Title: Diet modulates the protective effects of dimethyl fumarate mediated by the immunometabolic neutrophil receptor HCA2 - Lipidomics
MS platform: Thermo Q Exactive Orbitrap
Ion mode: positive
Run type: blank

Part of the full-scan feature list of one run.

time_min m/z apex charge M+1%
13.37 299.769 2.7e4 - -
13.37 722.506 2.5e4 - -
13.41 610.580 1.4e5 - -
13.41 610.604 1.1e5 - -
13.41 1196.076 1.1e5 - -
13.41 1272.982 1.0e5 1 96
13.41 345.325 8.6e4 - -
13.41 736.484 8.1e4 1 55
13.41 804.471 7.5e4 - -
13.41 763.503 5.3e4 - -
13.41 1008.433 5.1e4 - -
13.41 828.516 4.8e4 - -
13.41 886.473 4.7e4 - -
13.41 730.894 4.7e4 - -
13.41 920.845 4.1e4 - -
13.41 899.476 4.0e4 - -
13.41 647.527 3.7e4 - -
13.41 957.435 3.4e4 - -
13.41 967.463 3.4e4 - -
13.41 740.495 3.3e4 - -
13.41 910.815 3.2e4 - -
13.41 624.237 2.6e4 - -
13.41 733.870 2.5e4 - -
13.43 703.549 4.6e4 - -
13.43 837.463 4.0e4 - -
13.48 914.242 5.3e4 1 79
13.48 646.525 4.8e4 - -
13.48 529.909 2.3e4 - -
13.50 472.903 3.8e4 2 45
13.50 583.881 2.2e4 - -
13.54 1141.013 9.9e4 1 69
13.54 696.557 8.2e4 1 50
13.54 701.513 3.9e4 1 50
13.54 828.694 3.6e4 1 58
13.57 818.227 2.2e5 1 78
13.57 603.497 2.7e4 - -
13.57 531.479 2.4e4 - -
13.59 475.416 1.2e5 1 33
13.59 1083.935 4.5e4 1 71
13.59 526.935 2.7e4 - -
